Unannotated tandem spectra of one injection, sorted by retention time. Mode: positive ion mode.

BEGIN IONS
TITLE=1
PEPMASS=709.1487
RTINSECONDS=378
107.9648 9
144.9928 6
177.1173 4
707.1703 5
709.1487 100
END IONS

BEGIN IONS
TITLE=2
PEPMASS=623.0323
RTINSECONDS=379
287.9491 4
289.9429 5
331.9527 10
351.9577 7
353.9557 5
393.9703 17
413.9765 13
415.9739 12
455.9879 15
457.9823 6
475.9936 17
477.9896 39
494.0038 4
540.0068 98
541.0047 9
558.0181 34
559.0192 5
623.0330 100
END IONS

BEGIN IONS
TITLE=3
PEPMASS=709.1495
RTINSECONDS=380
107.9658 8
223.0676 5
299.0557 4
381.2951 4
707.1813 4
709.1517 100
END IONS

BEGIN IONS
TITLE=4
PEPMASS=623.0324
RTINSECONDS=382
289.9442 6
290.9279 4
329.9572 4
331.9558 9
351.9608 6
353.9549 6
393.9715 19
395.9635 4
413.9785 13
415.9730 13
455.9864 12
457.9826 5
475.9945 19
477.9896 36
478.9857 5
540.0059 94
541.0090 9
558.0170 30
623.0320 100
END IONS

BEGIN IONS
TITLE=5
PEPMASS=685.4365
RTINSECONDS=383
107.9661 17
164.0104 5
250.9032 6
355.0698 5
519.2604 9
622.0255 11
623.0268 5
685.4312 100
END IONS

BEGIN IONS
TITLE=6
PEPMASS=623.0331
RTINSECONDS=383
289.9453 6
331.9531 10
333.9496 4
351.9613 9
373.9666 4
393.9700 17
395.9659 4
413.9781 13
415.9714 11
455.9890 19
457.9820 6
475.9916 19
477.9899 37
478.9903 4
540.0063 100
541.0090 9
558.0181 36
623.0329 97
END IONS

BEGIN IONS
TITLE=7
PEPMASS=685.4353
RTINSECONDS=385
123.0405 4
164.0053 5
176.0648 5
355.0668 4
519.2636 7
622.0181 6
685.4373 100
END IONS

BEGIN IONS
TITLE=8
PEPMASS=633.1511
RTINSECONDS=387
107.9663 2
168.0526 2
176.0647 3
196.9938 2
223.0620 5
224.0597 3
225.0564 4
227.0430 2
285.0109 2
287.0113 4
299.0611 3
300.0643 6
301.0608 5
355.0715 2
356.0684 6
357.0703 8
358.0726 2
373.0945 2
631.4348 2
633.1498 100
END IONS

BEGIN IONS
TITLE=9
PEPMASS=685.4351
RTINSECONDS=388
107.9656 6
355.0691 4
519.2797 5
623.0263 3
685.4359 100
END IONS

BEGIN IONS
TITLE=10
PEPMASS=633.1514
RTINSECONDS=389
73.0484 1
107.9678 1
149.0462 2
169.0518 1
176.0672 1
184.8867 2
223.0642 4
224.0629 3
225.0444 5
226.0439 1
227.0438 1
285.0104 4
286.0148 2
287.0089 2
299.0633 2
300.0630 2
301.0596 7
355.0701 5
356.0728 3
357.0683 10
358.0656 3
359.0267 1
359.0721 2
360.0303 1
361.0265 2
372.1065 1
373.0914 1
633.1513 100
END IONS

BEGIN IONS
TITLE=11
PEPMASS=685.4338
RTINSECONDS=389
107.9669 5
176.0682 6
519.2636 6
622.0292 7
685.4396 100
END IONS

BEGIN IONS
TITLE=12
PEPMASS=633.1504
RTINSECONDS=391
73.0482 1
149.0441 1
167.0555 1
223.0641 6
224.0648 4
225.0594 3
226.0453 2
227.0408 2
283.0455 1
285.0100 3
286.0106 2
287.0092 3
299.0622 5
300.0621 2
301.0584 4
302.0583 1
355.0722 6
356.0719 5
357.0677 10
358.0672 3
359.0286 1
360.0345 2
361.0290 3
362.0268 1
371.0997 1
373.1023 1
431.0860 1
633.1498 100
END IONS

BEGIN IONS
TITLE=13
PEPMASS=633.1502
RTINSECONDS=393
73.0453 2
91.0552 1
107.9667 1
167.0526 2
176.0668 1
223.0633 8
224.0636 4
225.0599 5
226.0459 2
227.0417 2
285.0110 5
286.0094 2
287.0087 4
299.0627 6
300.0640 4
301.0592 5
302.0645 1
304.0192 1
355.0712 7
356.0724 4
357.0704 12
358.0691 3
359.0284 2
361.0254 4
362.0266 1
372.1023 1
373.0986 2
633.1512 100
END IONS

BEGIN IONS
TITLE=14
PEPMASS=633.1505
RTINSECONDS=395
73.0467 2
107.9681 1
167.0618 1
223.0639 3
224.0659 5
225.0411 3
225.0623 5
227.0417 2
285.0069 8
286.0104 3
287.0096 7
297.0797 1
299.0676 6
300.0654 5
301.0563 7
355.0724 6
356.0729 10
357.0704 12
358.0640 3
359.0786 2
360.0310 4
361.0269 5
373.1140 2
431.0884 2
519.2612 2
633.1508 100
END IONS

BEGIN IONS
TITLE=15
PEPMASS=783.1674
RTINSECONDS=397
107.9669 3
124.0840 7
223.0616 5
247.8840 3
299.0609 6
301.0623 3
355.0708 5
356.0724 4
357.0684 7
360.0155 3
429.0985 4
551.3348 2
663.4492 3
783.1670 100
END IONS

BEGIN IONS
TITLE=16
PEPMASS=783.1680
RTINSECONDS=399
107.9679 5
211.1014 3
223.0639 3
225.0594 2
284.8168 3
299.0639 4
301.0602 5
355.0675 7
356.0735 4
357.0667 6
495.2638 4
551.3309 3
607.3904 3
607.4204 4
663.4348 3
664.4567 3
781.1942 4
783.1656 100
END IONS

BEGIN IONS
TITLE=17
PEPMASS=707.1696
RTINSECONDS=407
223.0660 6
224.0654 2
225.0571 4
227.0421 2
285.0157 2
286.0092 2
287.0083 3
297.0819 2
299.0616 7
300.0622 4
301.0578 4
343.0157 1
355.0707 9
356.0703 7
357.0683 11
358.0743 5
359.0297 5
359.0684 2
360.0321 3
361.0245 6
371.1024 2
372.0997 3
373.1018 2
374.0936 2
430.0882 2
431.0877 3
432.0904 1
707.1678 100
END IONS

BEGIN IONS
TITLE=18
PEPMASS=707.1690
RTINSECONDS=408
223.0646 3
224.0646 2
225.0479 3
226.0477 1
227.0367 1
285.0089 3
286.0091 3
287.0073 2
299.0619 6
300.0610 2
301.0602 5
302.0578 1
355.0713 8
356.0719 6
357.0677 10
358.0693 3
359.0307 4
360.0291 2
361.0269 4
371.1020 3
372.0979 3
373.0999 2
374.0982 1
429.0876 2
430.0890 1
431.0923 2
447.1206 1
707.1684 100
END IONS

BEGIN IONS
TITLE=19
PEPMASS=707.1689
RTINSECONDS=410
149.0441 1
167.0541 2
223.0643 4
224.0642 2
225.0443 2
226.0482 1
227.0431 1
285.0103 3
286.0120 1
287.0062 2
299.0622 5
300.0635 4
301.0592 4
302.0598 1
355.0709 7
356.0714 6
357.0699 10
358.0676 4
359.0286 4
359.0676 1
360.0302 2
361.0269 6
371.0999 1
372.1029 2
373.1029 3
429.0911 1
431.0896 3
707.1687 100
END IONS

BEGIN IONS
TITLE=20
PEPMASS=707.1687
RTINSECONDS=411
167.0569 1
223.0635 5
224.0640 2
225.0459 3
225.0584 2
285.0096 5
286.0112 2
287.0060 2
297.0829 1
299.0625 6
300.0631 4
301.0602 5
302.0591 1
355.0704 7
356.0705 5
357.0683 9
358.0694 3
359.0299 3
360.0260 2
361.0260 4
362.0260 1
371.1010 1
372.1053 1
373.0988 3
429.0909 1
430.0884 1
431.0885 2
707.1688 100
END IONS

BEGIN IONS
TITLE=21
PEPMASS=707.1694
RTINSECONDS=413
167.0564 1
223.0647 6
224.0669 3
225.0440 3
225.0583 3
227.0454 2
281.0521 1
284.8130 1
285.0089 5
286.0097 3
287.0076 3
299.0633 4
300.0647 4
301.0604 5
303.0251 1
355.0706 6
356.0665 5
357.0662 11
358.0698 3
359.0296 4
359.0751 1
360.0303 2
361.0262 7
362.0278 2
371.1015 2
373.1011 2
374.1076 1
707.1694 100
END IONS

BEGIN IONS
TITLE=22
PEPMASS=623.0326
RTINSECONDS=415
287.9470 5
289.9431 5
291.9383 6
331.9521 9
333.9484 5
351.9605 7
393.9720 18
413.9751 14
415.9722 14
455.9890 17
457.9815 6
475.9926 20
477.9898 35
540.0065 99
541.0081 10
558.0153 32
623.0325 100
END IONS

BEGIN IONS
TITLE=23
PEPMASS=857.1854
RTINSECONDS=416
223.0615 3
284.8109 6
297.0838 3
299.0605 3
300.0580 3
355.0685 9
356.0700 6
357.0671 3
358.0650 4
361.0285 3
373.1062 3
429.0930 3
857.1840 100
END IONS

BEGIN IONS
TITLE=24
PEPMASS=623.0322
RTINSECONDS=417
331.9552 10
351.9609 7
353.9554 5
373.9633 5
393.9706 21
413.9789 12
415.9714 10
455.9874 15
457.9803 6
475.9951 16
477.9902 34
478.9862 4
540.0053 92
541.0071 10
558.0170 31
623.0329 100
END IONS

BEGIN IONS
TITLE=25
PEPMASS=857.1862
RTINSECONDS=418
184.8868 4
223.0721 3
225.0597 4
284.8199 4
299.0593 3
355.0683 5
356.0677 4
357.0680 6
369.7931 4
373.0933 3
855.2223 2
857.1857 100
END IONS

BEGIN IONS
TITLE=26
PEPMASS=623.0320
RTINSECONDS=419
289.9439 7
291.9389 5
331.9516 7
351.9595 10
353.9557 5
373.9653 5
393.9722 24
413.9775 11
415.9707 12
455.9885 21
475.9930 24
477.9898 35
540.0057 92
541.0093 12
558.0168 33
559.0226 5
623.0323 100
END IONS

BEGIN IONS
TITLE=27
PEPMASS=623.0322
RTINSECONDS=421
289.9415 4
331.9575 7
333.9523 4
351.9592 6
393.9714 17
413.9768 8
415.9731 12
455.9868 13
457.9859 5
475.9931 19
477.9880 31
540.0067 83
541.0066 9
558.0175 26
623.0322 100
END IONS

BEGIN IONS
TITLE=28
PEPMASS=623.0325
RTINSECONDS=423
289.9444 5
290.9266 4
329.9597 4
331.9535 11
333.9506 5
351.9615 8
353.9545 4
373.9665 4
393.9708 17
413.9778 14
415.9744 10
416.9547 4
455.9880 15
457.9838 6
475.9923 20
477.9888 44
540.0055 98
541.0088 9
558.0164 34
623.0322 100
END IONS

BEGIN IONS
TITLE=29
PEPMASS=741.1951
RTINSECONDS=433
149.0448 33
167.0555 27
168.0563 8
221.0842 6
225.0424 20
226.0447 5
239.0944 26
240.0970 7
241.0942 5
281.0515 14
282.0511 5
285.0082 9
299.0626 100
300.0616 24
301.0597 19
341.0184 9
344.9781 12
355.0689 19
356.0687 5
359.0292 54
360.0281 17
361.0285 8
415.0375 24
416.0336 7
417.0341 9
429.0893 7
430.0905 6
503.1084 6
END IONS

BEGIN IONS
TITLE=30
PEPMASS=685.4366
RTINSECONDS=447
184.8882 1
685.4363 100
END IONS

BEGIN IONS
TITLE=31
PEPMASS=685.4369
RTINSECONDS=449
685.4366 100
END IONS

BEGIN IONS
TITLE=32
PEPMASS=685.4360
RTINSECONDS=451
685.4355 100
END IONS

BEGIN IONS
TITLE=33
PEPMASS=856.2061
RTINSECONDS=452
167.0561 4
223.0654 10
224.0658 4
225.0553 5
285.0099 7
287.0091 3
299.0640 12
300.0644 10
301.0608 7
355.0705 19
356.0722 21
357.0674 26
358.0712 10
359.0304 7
359.0690 3
360.0265 9
361.0293 10
371.1021 10
372.1043 6
373.1001 7
374.0965 5
429.0904 3
430.0933 5
431.0841 7
432.0899 4
447.1227 4
685.4376 3
856.2078 100
END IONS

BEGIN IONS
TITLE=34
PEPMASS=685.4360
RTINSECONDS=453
685.4360 100
END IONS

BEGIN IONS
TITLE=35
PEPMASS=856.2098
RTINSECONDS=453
149.0451 3
167.0545 3
223.0640 8
224.0657 5
225.0463 4
285.0098 6
286.0102 5
287.0073 3
299.0642 10
300.0649 7
301.0602 7
355.0697 25
356.0704 18
357.0681 29
358.0685 11
359.0306 10
360.0313 6
361.0284 10
362.0255 3
371.1004 7
372.1013 6
373.0989 8
374.0985 4
429.0916 3
430.0890 5
431.0869 6
447.1184 3
856.2076 100
END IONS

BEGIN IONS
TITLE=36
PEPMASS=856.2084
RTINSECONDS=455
167.0549 3
223.0625 5
224.0632 4
225.0578 4
285.0122 4
287.0063 4
299.0625 12
300.0624 7
301.0630 10
355.0714 21
356.0709 20
357.0677 24
358.0701 10
359.0292 8
359.0656 4
360.0300 8
361.0275 10
362.0290 3
371.0996 4
372.1028 4
373.0973 10
374.0999 4
429.0924 3
431.0871 7
432.0872 4
445.1256 3
447.1203 5
856.2089 100
END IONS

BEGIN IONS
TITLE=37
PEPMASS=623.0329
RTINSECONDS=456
123.0448 7
176.0683 5
269.9366 5
284.8144 6
289.9472 7
290.9222 6
291.9418 4
292.9236 4
331.9508 7
351.9698 9
353.9536 9
393.9698 18
413.9771 11
415.9641 5
455.9880 15
475.9923 19
476.9976 6
477.9928 32
478.9868 5
519.2817 5
540.0053 82
541.0078 5
558.0206 30
559.0231 6
621.4150 9
623.0309 100
END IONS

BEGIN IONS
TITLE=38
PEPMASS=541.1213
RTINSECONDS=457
107.9658 4
167.0576 3
184.8890 6
197.0770 2
223.0983 3
299.0562 4
300.0573 4
301.0617 11
311.1471 3
323.1440 2
346.9750 2
453.2165 3
497.2836 2
539.2845 3
541.1227 100
END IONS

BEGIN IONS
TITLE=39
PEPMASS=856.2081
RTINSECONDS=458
107.9686 3
223.0639 7
226.0612 3
227.0396 3
240.0934 4
285.0170 4
286.0104 3
299.0628 14
300.0641 5
301.0615 8
355.0694 21
356.0689 16
357.0671 22
358.0724 7
359.0330 11
360.0296 6
361.0233 5
362.0273 4
371.1007 10
372.1011 6
373.0980 12
375.0820 3
430.0896 8
431.0844 6
446.1240 3
447.1180 4
685.4290 4
856.2032 100
END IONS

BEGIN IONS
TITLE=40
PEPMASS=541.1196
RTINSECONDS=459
107.9653 2
149.0443 3
179.1055 1
184.8893 3
185.8934 1
192.9425 2
196.9901 3
237.1082 2
241.0916 2
281.1353 2
283.0487 2
299.0647 2
300.0621 3
301.0588 2
311.1513 1
347.9811 2
417.0397 2
498.2897 2
539.2744 4
541.1212 100
END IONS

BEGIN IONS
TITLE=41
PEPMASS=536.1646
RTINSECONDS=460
107.9660 4
123.0425 4
147.0655 5
149.0448 15
150.0430 6
165.0773 4
167.0548 37
184.8864 5
225.0452 5
239.0939 7
267.1181 4
281.0544 13
282.0510 7
282.2771 8
299.0618 100
299.3100 5
300.0611 33
301.0635 17
344.9744 14
346.9783 5
359.0263 12
363.1672 4
415.0356 22
416.0332 9
417.0320 4
497.2713 5
503.1047 4
533.3273 4
END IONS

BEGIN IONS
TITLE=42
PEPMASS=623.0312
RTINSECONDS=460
107.9659 6
181.0839 5
189.9700 5
196.9926 10
206.9715 5
211.0932 5
284.8177 5
329.9581 7
331.9544 12
393.9704 15
413.9823 14
415.9700 12
455.9898 6
457.9876 10
475.9930 24
477.9864 37
478.9824 7
496.0186 5
540.0050 100
541.0069 7
558.0203 38
559.0099 4
560.0154 6
621.4396 5
623.0306 91
END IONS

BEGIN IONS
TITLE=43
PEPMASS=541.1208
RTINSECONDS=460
107.9669 5
123.0404 1
124.0453 1
137.0566 1
162.0525 1
167.0551 1
168.0568 1
169.0576 1
184.8915 3
196.9960 2
225.0431 1
239.0949 1
282.2852 1
295.1541 1
299.0617 4
300.0610 3
301.0598 4
302.0568 2
307.1485 1
346.9813 3
417.0324 2
497.2742 2
539.2642 2
539.4150 2
541.1215 100
END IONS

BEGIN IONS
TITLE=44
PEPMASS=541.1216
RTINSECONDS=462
104.9941 1
107.9647 1
147.0661 1
149.0447 1
156.9632 1
167.0535 1
168.0590 1
169.0533 1
176.0658 1
179.0651 1
181.0819 1
184.8874 1
225.0474 1
236.1153 1
239.1044 1
241.0954 1
282.0549 1
283.0521 1
283.1171 1
299.0623 4
300.0630 3
301.0634 4
302.0509 1
346.9720 1
351.1852 1
417.0335 1
541.1210 100
END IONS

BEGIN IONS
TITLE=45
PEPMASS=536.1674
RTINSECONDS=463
107.9661 4
123.0409 4
147.0682 6
149.0450 23
150.0454 5
167.0553 40
184.8872 5
196.9935 4
221.0858 4
223.0622 7
225.0434 11
239.0941 11
281.0527 14
282.2762 4
299.0626 100
300.0616 30
301.0654 14
344.9757 26
345.9819 9
346.9759 4
359.0294 14
360.0309 6
361.0305 4
415.0400 20
416.0322 7
417.0316 4
533.3306 4
533.3823 4
END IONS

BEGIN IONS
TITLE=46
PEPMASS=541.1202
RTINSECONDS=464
104.9911 1
107.9667 3
123.0424 1
149.0450 3
151.0474 2
167.0567 2
168.0570 2
176.0675 1
181.0806 1
196.9980 1
226.0491 1
237.1125 1
282.2765 1
299.0606 3
300.0615 2
301.0613 4
302.0607 2
346.9755 2
417.0350 1
418.0336 1
442.2247 1
497.2768 1
541.1207 100
END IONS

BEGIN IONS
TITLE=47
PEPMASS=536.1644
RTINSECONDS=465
80.9479 6
107.9668 19
149.0437 31
150.0460 6
167.0561 33
168.0595 6
169.0479 6
176.0656 6
196.9921 8
197.0797 7
223.0607 8
225.0430 6
251.1231 9
281.0515 15
282.2755 11
283.0304 10
299.0619 100
300.0649 38
301.0597 17
344.9785 22
345.9751 11
346.9758 7
359.0273 19
415.0384 18
416.0351 9
533.3254 5
533.3821 10
533.4868 6
END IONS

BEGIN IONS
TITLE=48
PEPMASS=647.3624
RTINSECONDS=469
107.9688 6
121.0677 6
123.0450 7
166.0768 4
176.0649 9
184.8879 5
196.9931 6
309.1343 5
337.1014 4
589.3125 5
608.4211 57
609.4308 17
610.4286 6
645.5492 5
647.3668 100
END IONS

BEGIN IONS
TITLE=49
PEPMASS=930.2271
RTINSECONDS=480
149.0452 8
167.0548 9
223.0635 16
224.0667 10
285.0152 11
287.0057 11
299.0635 27
300.0630 17
301.0594 11
355.0704 61
356.0710 39
357.0680 71
358.0655 34
359.0337 28
360.0262 18
361.0283 27
371.1052 30
372.0991 10
373.0975 22
374.0996 16
429.0884 16
430.0881 14
431.0885 25
432.0865 12
445.1191 11
446.1207 9
447.1159 14
930.2281 100
END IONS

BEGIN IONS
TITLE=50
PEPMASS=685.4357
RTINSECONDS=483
685.4354 100
END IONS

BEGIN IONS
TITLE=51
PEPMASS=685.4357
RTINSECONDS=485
176.0666 1
685.4354 100
END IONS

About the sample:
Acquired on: impact HD
This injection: run type: blank
Study: Human Gut Bacteria Pilot Biotransformation 48h
Repository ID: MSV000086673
